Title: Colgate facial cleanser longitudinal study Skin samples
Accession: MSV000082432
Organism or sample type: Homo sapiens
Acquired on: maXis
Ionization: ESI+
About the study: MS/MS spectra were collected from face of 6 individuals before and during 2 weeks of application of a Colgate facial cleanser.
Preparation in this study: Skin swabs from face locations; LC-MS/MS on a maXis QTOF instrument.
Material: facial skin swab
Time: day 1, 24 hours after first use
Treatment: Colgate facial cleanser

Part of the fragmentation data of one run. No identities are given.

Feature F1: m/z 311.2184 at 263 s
# top (60-100%)
293.2131
# high (25-60%)
183.1069
# mid (5-25%)
95.0443 177.0565 237.1513 258.1940 276.2095 277.2131 295.1928 309.2092

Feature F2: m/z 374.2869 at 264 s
# top (60-100%)
374.2887
# high (25-60%)
99.0465 111.0852 133.0952 207.1354 254.1416 297.2198
# mid (5-25%)
105.0644 196.1358 357.2282

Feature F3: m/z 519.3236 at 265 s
# top (60-100%)
519.3223
# mid (5-25%)
152.1206 171.0491 210.1651 218.1228 261.1322 309.1656 393.2258 517.2679 517.3075

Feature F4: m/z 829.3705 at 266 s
# top (60-100%)
243.0476 377.0719
# high (25-60%)
395.0812
# mid (5-25%)
127.0415 244.0524 251.0395 255.2343 261.0618 378.0801 557.1334

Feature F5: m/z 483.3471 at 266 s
# top (60-100%)
117.0914 175.1317 483.3498
# high (25-60%)
167.0713 195.1175 233.1794 291.2065 481.2736
# mid (5-25%)
157.1272 209.1541

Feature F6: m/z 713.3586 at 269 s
# top (60-100%)
261.0601
# high (25-60%)
279.0693 423.1118 441.1192
# mid (5-25%)
135.0274 237.2177 243.0478 255.2315 262.0643 405.1074

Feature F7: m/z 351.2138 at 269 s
# top (60-100%)
351.2120
# mid (5-25%)
91.0557 99.0398 127.0730 144.1057 233.1190 280.8580 333.1721 349.1876 349.2370

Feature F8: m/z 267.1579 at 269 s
# top (60-100%)
267.1547
# mid (5-25%)
99.0823 121.1039 135.0796 153.0813 163.1479 248.1763 249.1415 249.1855 249.2119

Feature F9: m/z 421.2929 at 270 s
# top (60-100%)
421.2907
# mid (5-25%)
190.1086 206.0971 219.1046 223.1296 267.1667 405.2569 405.3005 419.2377 419.2635

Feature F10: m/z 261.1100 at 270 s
# top (60-100%)
261.1063
# mid (5-25%)
123.0843 150.0988 151.0992 167.1179 173.1168 214.1205 228.1015

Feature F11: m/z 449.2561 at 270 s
# top (60-100%)
137.0567 303.1877 447.2660
# high (25-60%)
223.1337 249.1021 259.1569 295.1290 351.2173 391.0528 436.2639

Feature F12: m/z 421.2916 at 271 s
# top (60-100%)
421.2889
# mid (5-25%)
113.0921 167.0717 211.0949 235.1263 325.0665 329.6962 403.2748 405.2579 419.2412

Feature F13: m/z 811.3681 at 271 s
# top (60-100%)
233.0286 243.0524 359.0715
# high (25-60%)
127.0400 163.0588 215.0198 377.0795 521.1259 539.1148
# mid (5-25%)
244.0601

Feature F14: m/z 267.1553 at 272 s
# top (60-100%)
125.0909 149.0328 203.1449 249.1458 251.1981 265.2499
# high (25-60%)
142.0958 192.1873 221.1482 249.1138

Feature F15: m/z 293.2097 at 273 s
# top (60-100%)
93.0675 115.0798 171.1045 275.1846 277.1752 291.2019
# high (25-60%)
215.1448 217.2004 235.1340 257.1834

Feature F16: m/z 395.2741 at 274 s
# top (60-100%)
393.2318 395.2732
# high (25-60%)
97.1038 161.1351 183.1360 211.1714 239.1629 291.1962 377.2808 378.2802

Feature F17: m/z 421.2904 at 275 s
# top (60-100%)
240.2330
# high (25-60%)
421.2957
# mid (5-25%)
113.0560 161.0953 183.1785 191.0652 241.2328 403.2842 419.2683
# low (0-5%)
247.1490

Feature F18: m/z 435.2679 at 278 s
# top (60-100%)
435.2720
# mid (5-25%)
375.2416 417.2742 433.2652
# low (0-5%)
181.0509 205.1125 245.1380 281.1212 301.1820 415.2635

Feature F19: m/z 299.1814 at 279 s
# top (60-100%)
299.1813
# mid (5-25%)
95.0859 107.0945 111.1206 151.0746 195.0921 239.2319 254.2495 257.2447 283.1975

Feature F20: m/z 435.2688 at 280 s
# top (60-100%)
435.2728
# high (25-60%)
433.2628
# mid (5-25%)
333.1973 337.1877 433.2209
# low (0-5%)
93.0669 95.0844 143.1108 210.1472 279.1594

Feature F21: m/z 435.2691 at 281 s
# top (60-100%)
435.2720
# mid (5-25%)
172.1224 335.1816 417.2453 433.2652
# low (0-5%)
277.2050 333.1854 336.1849 354.3002 389.2710

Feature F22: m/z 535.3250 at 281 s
# top (60-100%)
184.0722 533.3007 535.3248
# mid (5-25%)
208.0884 266.1456 272.1313 279.1623 335.1839 419.2370 517.3032

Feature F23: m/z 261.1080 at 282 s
# top (60-100%)
155.1117 199.1070

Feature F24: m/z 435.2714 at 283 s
# top (60-100%)
435.2729
# high (25-60%)
433.2548
# mid (5-25%)
99.0467 153.0946 178.0897 233.1264 235.1334 245.0703 319.1832 416.2793

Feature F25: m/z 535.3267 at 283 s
# top (60-100%)
535.3276
# high (25-60%)
533.3190
# mid (5-25%)
184.0719 219.1023 223.1012 419.2463 420.2464 477.2811 518.3477 533.2601

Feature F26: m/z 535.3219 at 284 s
# top (60-100%)
533.3085 535.3201
# mid (5-25%)
141.0961 183.1048 222.1485 393.2250 419.2333 466.2744 477.2832 520.3392

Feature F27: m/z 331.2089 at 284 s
# top (60-100%)
189.1131
# high (25-60%)
293.2021 295.2287 313.1955
# mid (5-25%)
83.0472 121.0998 135.1158 183.1163 190.1106 279.1936

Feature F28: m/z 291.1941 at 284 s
# top (60-100%)
273.1857
# high (25-60%)
291.1967
# mid (5-25%)
86.0977 106.0489 125.0942 159.0774 161.0612 177.0846 253.0318 274.1909

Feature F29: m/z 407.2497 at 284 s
# top (60-100%)
407.2543
# mid (5-25%)
109.0642 140.0557 141.0791 155.1163 193.1201 241.1911 301.1393 389.2568 405.2135

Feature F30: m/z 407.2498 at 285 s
# top (60-100%)
139.0475 405.2318
# high (25-60%)
113.0902 127.0802 164.1063 265.1579 275.1206 278.2041 367.1756 405.2556
